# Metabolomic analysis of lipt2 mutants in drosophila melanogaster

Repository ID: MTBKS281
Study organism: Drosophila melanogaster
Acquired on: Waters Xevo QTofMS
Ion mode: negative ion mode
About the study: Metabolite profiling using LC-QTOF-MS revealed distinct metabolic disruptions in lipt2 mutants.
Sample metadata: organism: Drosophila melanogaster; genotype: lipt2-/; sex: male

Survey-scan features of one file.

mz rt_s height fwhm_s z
134.898 167 2.0e1 4 -
202.097 168 2.2e1 6 -
74.943 168 1.5e1 12 -
157.999 168 1.2e1 5 -
177.037 168 7.6e0 4 -
92.929 169 1.2e1 8 -
120.928 169 6.1e0 4 -
71.015 169 5.1e0 6 -
182.828 169 4.1e0 5 -
116.970 171 1.8e1 11 -
219.039 171 7.1e0 4 -
170.831 171 1.5e1 8 -
173.008 172 2.9e1 15 -
158.991 172 2.0e1 11 -
128.961 173 1.0e1 5 -
144.970 173 4.1e0 6 -
196.296 173 4.1e0 6 -
72.997 173 8.1e0 6 -
142.018 174 1.0e1 6 -
350.020 174 6.1e0 5 -
99.009 175 2.1e1 7 -
261.028 175 8.1e0 5 -
199.004 175 8.1e0 8 -
179.051 175 7.1e0 7 -
125.043 175 6.1e0 4 -
172.835 175 2.7e1 6 -
404.998 175 2.1e1 4 -
174.831 175 1.7e1 5 -
191.019 175 1.6e1 4 -
357.004 175 1.5e1 6 -
112.991 176 1.0e1 7 -
194.951 176 5.1e0 4 -
224.985 177 4.8e0 6 -
294.151 178 2.7e1 6 -
231.976 178 1.0e1 6 -
60.021 178 4.1e0 5 -
296.968 178 3.0e0 7 -
108.899 181 8.1e0 5 -
158.994 182 1.8e1 6 -
118.933 183 1.4e1 10 -
254.967 183 6.1e0 5 -
128.959 184 1.6e1 15 -
85.031 184 3.0e0 2 -
158.989 185 2.0e1 10 -
89.027 185 6.1e0 11 -
116.933 185 6.1e0 6 -
188.975 185 6.0e0 6 -
172.944 185 5.1e0 5 -
120.928 187 5.1e0 9 -
194.037 187 2.0e0 6 -
60.018 187 5.1e0 7 -
428.895 187 2.0e0 8 -
193.039 188 1.0e1 7 -
134.944 188 9.5e0 10 -
102.958 188 4.1e0 5 -
112.988 189 2.4e1 13 -
294.163 189 1.5e1 7 -
191.016 189 1.7e1 8 -
119.037 189 1.5e1 5 -
157.999 189 1.4e1 5 -
103.010 189 5.1e0 6 -
111.010 190 1.6e1 10 -
132.947 191 1.9e1 13 -
110.899 192 2.0e1 11 -
142.020 192 1.0e1 9 -
195.058 192 9.1e0 5 -
105.016 192 2.0e0 7 -
114.057 192 6.1e0 6 -
394.934 192 3.0e0 4 -
195.051 193 1.5e1 7 -
390.895 193 3.0e0 6 -
116.974 194 1.3e1 12 -
78.962 194 4.1e0 6 -
146.050 194 3.0e0 6 -
140.013 194 3.0e0 4 -
80.976 195 2.0e1 10 -
202.986 195 1.7e1 17 -
108.903 196 2.9e1 10 -
202.095 196 2.4e1 8 -
74.941 196 1.2e1 8 -
103.005 196 1.2e1 6 -
290.041 196 5.5e0 5 -
118.926 198 2.5e1 4 -
134.946 198 9.1e0 10 -
168.839 199 1.2e1 4 -
120.929 199 4.1e0 8 -
352.945 199 3.0e0 6 -
102.018 199 3.0e0 8 -
219.047 200 1.2e1 7 -
116.932 200 9.1e0 5 -
218.061 200 4.1e0 6 -
133.021 200 2.0e0 5 -
254.974 201 1.3e1 7 -
174.827 201 1.3e1 4 -
136.889 201 1.5e1 8 -
431.038 201 1.0e1 6 -
318.873 201 4.1e0 6 -
246.938 202 2.5e1 6 -
194.041 202 1.1e1 6 -
142.018 202 7.2e0 5 -
157.996 203 1.1e1 3 -
173.178 203 6.1e0 5 -
74.942 203 1.1e1 9 -
230.966 203 1.1e1 4 -
202.094 205 1.6e1 5 -
181.070 205 1.0e1 4 -
260.025 205 3.0e0 5 -
80.919 206 5.1e0 6 -
116.892 206 4.4e0 6 -
294.155 206 1.1e1 3 -
119.033 208 2.0e1 5 -
124.992 208 1.1e1 4 -
74.943 208 9.1e0 5 -
194.946 208 6.1e0 6 -
172.835 209 1.8e1 6 -
266.973 209 1.3e1 6 -
168.837 209 1.3e1 11 -
104.952 209 2.0e0 4 -
134.893 210 1.2e1 6 -
144.972 210 8.7e0 8 -
143.979 210 5.1e0 6 -
158.990 210 2.9e1 18 -
102.959 210 6.1e0 8 -
132.949 211 2.3e1 19 -
202.990 211 1.8e1 11 -
134.946 211 1.6e1 6 -
183.015 211 1.1e1 4 -
174.121 211 3.0e0 5 -
112.983 212 1.0e1 10 -
116.970 213 1.6e1 9 -
142.021 213 1.1e1 8 -
384.112 213 1.0e1 7 -
87.010 213 8.1e0 8 -
192.960 213 7.7e0 5 -
152.994 214 2.7e1 6 -
74.937 214 7.1e0 4 -
156.101 214 5.1e0 13 -
118.928 215 1.8e1 6 -
174.837 215 6.1e0 4 -
218.009 215 6.5e0 6 -
157.129 215 4.1e0 8 -
184.840 215 2.0e0 5 -
92.932 216 8.1e0 8 -
197.026 216 7.1e0 7 -
144.975 216 7.1e0 8 -
201.034 217 2.6e1 4 -
115.023 217 8.1e0 6 -
135.896 217 2.0e0 6 -
300.042 218 1.3e1 5 -
125.000 218 1.1e1 5 -
181.073 218 9.1e0 6 -
231.029 220 3.0e0 3 -
157.993 220 1.6e1 3 -
242.964 220 6.1e0 6 -
171.013 221 2.0e1 4 -
116.975 221 1.9e1 6 -
199.809 221 7.1e0 6 -
125.050 221 3.0e0 6 -
170.836 222 1.8e1 5 -
168.839 222 1.7e1 3 -
172.830 222 1.5e1 4 -
268.985 222 4.1e0 4 -
133.049 223 2.9e1 4 -
341.008 223 2.3e1 4 -
174.827 223 6.9e0 4 -
114.058 223 3.0e0 7 -
343.008 224 6.1e0 6 -
172.834 225 1.2e1 11 -
100.937 225 6.1e0 6 -
314.985 225 5.1e0 3 -
181.066 226 1.4e1 6 -
128.955 226 8.1e0 5 -
128.008 227 3.0e0 4 -
242.965 227 5.1e0 7 -
341.111 227 3.0e0 7 -
157.999 228 1.6e1 6 -
92.927 229 6.1e0 10 -
202.989 229 1.6e1 5 -
197.028 229 8.1e0 6 -
60.016 229 5.1e0 6 -
78.959 229 2.0e0 10 -
156.100 230 7.1e0 2 -
197.809 231 1.4e1 5 -
134.940 231 1.1e1 5 -
61.990 231 1.0e1 8 -
97.967 231 6.1e0 4 -
238.986 231 4.1e0 7 -
158.990 231 2.9e1 8 -
192.963 231 1.1e1 9 -
60.022 231 6.1e0 4 -
94.927 232 8.1e0 10 -
105.021 232 2.0e0 4 -
210.084 232 2.0e0 8 -
125.035 232 2.0e0 10 -
74.942 233 1.4e1 5 -
120.927 233 7.1e0 4 -
133.051 234 1.3e1 4 -
121.028 234 3.0e0 5 -
157.992 234 1.9e1 11 -
142.023 235 1.3e1 6 -
160.937 235 7.1e0 6 -
112.897 235 6.1e0 8 -
199.802 235 5.1e0 6 -
61.022 235 3.0e0 9 -
200.095 236 2.6e1 11 -
128.957 236 1.6e1 6 -
112.990 236 1.2e1 10 -
174.839 236 7.1e0 6 -
193.040 236 2.0e0 8 -
125.035 237 2.0e0 10 -
144.977 238 8.2e0 6 -
157.998 238 1.8e1 8 -
282.089 239 1.8e1 7 -
110.899 240 2.4e1 12 -
136.892 240 1.1e1 7 -
149.046 240 3.0e0 5 -
134.946 241 1.6e1 7 -
172.837 241 1.4e1 12 -
100.936 241 9.1e0 8 -
256.102 241 1.2e1 6 -
94.927 241 1.1e1 6 -
221.003 241 3.0e0 6 -
134.896 242 1.8e1 6 -
232.057 242 1.2e1 6 -
242.084 242 1.1e1 7 -
172.094 242 5.1e0 8 -
248.037 243 2.3e1 4 -
133.052 243 1.5e1 6 -
87.007 243 6.1e0 7 -
219.048 244 1.5e1 12 -
112.895 245 1.0e1 8 -
128.957 245 6.1e0 6 -
118.925 246 2.8e1 6 -
116.032 246 8.1e0 4 -
231.028 246 7.1e0 6 -
92.929 246 1.4e1 8 -
116.930 246 1.0e1 8 -
142.019 246 1.0e1 5 -
238.998 246 7.1e0 14 -
102.957 246 7.1e0 18 -
135.896 246 3.0e0 6 -
157.993 248 2.1e1 12 -
116.974 248 1.8e1 6 -
195.813 248 1.1e1 7 -
134.942 249 1.7e1 6 -
192.958 249 8.5e0 19 -
182.835 250 4.1e0 6 -
89.029 250 1.2e1 8 -
87.011 251 1.1e1 4 -
120.927 251 7.1e0 12 -
120.039 251 2.0e0 4 -
104.955 252 4.1e0 3 -
202.989 252 2.2e1 6 -
204.095 252 7.1e0 6 -
217.050 253 2.7e1 6 -
110.899 253 2.6e1 53 -
96.967 253 1.2e1 5 -
160.936 253 1.2e1 6 -
94.925 253 1.1e1 8 -
174.829 253 8.1e0 7 -
199.803 254 6.1e0 12 -
116.971 255 1.8e1 6 -
128.961 255 1.4e1 16 -
134.890 255 1.1e1 6 -
226.011 255 7.1e0 3 -
333.992 255 4.1e0 6 -
257.822 256 4.1e0 6 -
183.038 257 1.7e1 9 -
142.018 257 1.4e1 9 -
74.941 257 1.3e1 15 -
116.930 257 1.0e1 8 -
96.972 257 9.0e0 5 -
104.953 257 5.1e0 5 -
92.926 258 1.6e1 4 -
197.811 258 1.1e1 4 -
174.835 258 9.1e0 8 -
103.040 258 8.0e0 5 -
245.049 259 1.1e1 8 -
112.989 259 9.1e0 5 -
119.035 259 2.5e1 50 -
148.067 259 2.4e1 5 -
197.032 259 1.2e1 6 -
130.049 260 1.6e1 6 -
187.071 260 1.5e1 7 -
130.945 260 7.1e0 9 -
134.944 261 1.5e1 9 -
130.054 261 1.3e1 6 -
60.017 261 7.1e0 18 -
244.955 261 3.0e0 4 -
91.009 261 2.0e0 4 -
202.093 262 2.8e1 9 -
112.984 262 1.0e1 5 -
103.042 262 8.1e0 8 -
184.047 262 4.1e0 3 -
352.956 262 7.1e0 7 -
98.941 262 2.0e0 7 -
89.026 263 1.3e1 14 -
202.993 264 1.8e1 5 -
96.968 264 9.1e0 12 -
330.883 264 2.0e0 7 -
92.928 265 1.0e1 10 -
118.967 265 8.1e0 9 -
114.060 265 7.1e0 4 -
298.918 265 3.0e0 6 -
74.945 266 9.1e0 6 -
184.830 266 5.1e0 6 -
87.008 267 1.8e1 5 -
195.806 267 1.5e1 3 -
157.991 267 2.5e1 5 -
120.926 267 1.1e1 4 -
157.996 268 2.2e1 8 -
94.928 268 8.1e0 8 -
134.895 269 1.5e1 6 -
134.940 269 1.2e1 12 -
112.896 269 1.0e1 9 -
240.967 269 9.1e0 7 -
116.975 270 2.0e1 10 -
199.804 270 1.0e1 6 -
100.935 270 8.1e0 5 -
228.952 270 2.0e0 3 -
118.971 271 1.3e1 5 -
352.944 271 6.1e0 6 -
220.992 271 5.1e0 5 -
137.036 271 2.0e0 6 -
181.072 271 1.4e1 9 -
168.839 271 1.2e1 11 -
136.890 271 5.1e0 5 -
87.010 272 1.7e1 10 -
170.836 273 1.6e1 20 -
87.045 274 2.5e1 5 -
131.033 274 1.0e1 6 -
195.809 274 9.1e0 12 -
202.985 275 2.3e1 18 -
240.964 275 1.4e1 8 -
112.987 276 1.3e1 15 -
192.959 276 7.7e0 8 -
129.056 277 1.9e1 6 -
199.807 277 9.4e0 12 -
188.969 277 4.1e0 5 -
202.990 278 1.9e1 6 -
197.032 279 1.4e1 5 -
434.969 279 2.0e0 6 -
102.957 280 1.2e1 6 -
160.939 280 9.1e0 11 -
201.020 280 5.1e0 4 -
146.046 280 5.1e0 4 -
320.984 280 3.0e0 8 -
116.972 280 2.4e1 25 -
128.959 280 2.3e1 29 -
219.042 280 6.1e0 4 -
157.996 282 2.0e1 3 -
104.951 282 4.1e0 4 -
242.963 282 4.1e0 3 -
208.991 282 2.0e0 5 -
170.834 283 1.7e1 10 -
200.101 284 2.0e1 8 -
421.073 284 1.4e1 3 -
197.810 284 1.3e1 11 -
112.895 285 9.1e0 6 -
259.019 285 8.1e0 11 -
172.832 285 1.7e1 15 -
138.019 285 1.3e1 4 -
200.095 286 2.9e1 8 -
259.026 286 7.3e0 5 -
108.903 287 2.9e1 24 -
100.932 287 1.1e1 8 -
195.813 287 9.2e0 10 -
314.982 287 7.1e0 11 -
201.028 287 4.8e0 4 -
91.003 287 3.0e0 5 -
118.974 288 6.7e0 8 -
153.866 288 3.0e0 6 -
112.901 288 4.1e0 4 -
181.074 289 1.3e1 8 -
114.899 290 2.0e0 4 -
92.931 291 1.3e1 10 -
89.027 291 1.2e1 14 -
105.017 291 6.7e0 9 -
321.007 291 4.1e0 3 -
164.934 291 3.0e0 4 -
117.977 291 2.0e0 3 -
192.952 292 8.1e0 6 -
136.892 292 5.1e0 8 -
174.825 292 5.1e0 5 -
202.095 292 1.4e1 8 -
89.021 292 1.2e1 8 -
87.974 292 2.0e0 5 -
142.021 293 1.8e1 6 -
103.037 293 4.1e0 5 -
155.003 294 1.9e1 3 -
112.987 294 1.2e1 13 -
174.111 294 6.1e0 5 -
144.973 295 2.2e1 7 -
111.020 295 1.3e1 7 -
94.929 295 9.1e0 7 -
116.932 295 6.6e0 8 -
182.836 295 4.1e0 7 -
184.830 295 3.0e0 5 -
156.106 296 5.1e0 3 -
105.020 297 1.4e1 8 -
